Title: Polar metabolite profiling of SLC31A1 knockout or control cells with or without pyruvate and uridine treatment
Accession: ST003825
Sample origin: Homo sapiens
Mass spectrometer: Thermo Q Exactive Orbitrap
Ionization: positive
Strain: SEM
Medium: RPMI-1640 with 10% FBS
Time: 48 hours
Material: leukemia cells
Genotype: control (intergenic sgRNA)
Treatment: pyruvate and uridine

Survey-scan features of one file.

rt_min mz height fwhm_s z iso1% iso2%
8.06 192.050 7.4e7 22 1 7 1
8.06 212.095 3.2e6 40 1 7 5
8.06 711.064 2.0e6 9 1 4 -
8.06 236.076 1.6e6 13 1 10 13
8.06 709.067 1.0e6 9 - - -
8.06 397.072 9.8e5 16 1 17 -
8.06 357.080 9.4e5 21 1 14 -
8.06 191.066 8.4e5 30 1 11 -
8.06 266.087 7.6e5 37 - - -
8.06 173.056 6.0e5 63 - - -
8.06 244.081 5.2e5 13 - - -
8.06 164.055 4.3e5 60 - - -
8.06 167.034 4.3e5 25 - - -
8.06 719.053 4.3e5 9 - - -
8.09 250.092 7.3e6 33 1 9 2
8.09 257.077 3.2e6 30 1 9 -
8.09 294.081 1.9e6 37 1 11 -
8.09 174.040 1.3e6 22 1 6 -
8.09 276.071 1.2e6 36 1 13 -
8.09 235.092 8.3e5 13 1 10 -
8.09 220.081 7.2e5 54 1 13 -
8.09 166.071 6.2e5 37 - - -
8.09 210.061 5.0e5 22 - - -
8.14 171.113 6.4e5 257 1 12 -
8.14 234.097 4.8e5 100 - - -
8.16 319.076 1.6e6 12 1 14 -
8.16 321.091 5.1e5 43 1 11 -
8.24 277.102 7.5e5 22 1 12 -
8.24 141.999 4.8e5 16 - - -
8.26 302.097 6.4e5 19 1 13 -
8.29 291.068 4.8e5 17 - - -
8.31 219.097 3.8e6 15 1 9 -
8.31 231.097 2.0e6 22 1 11 -
8.31 204.086 9.8e5 34 1 9 -
8.31 201.087 6.7e5 17 1 8 -
8.31 178.071 5.6e5 15 - - -
8.34 265.103 8.6e5 24 1 8 -
8.41 415.083 7.2e5 15 1 18 -
8.41 215.066 5.5e5 13 - - -
8.44 120.065 1.1e7 9 1 5 1
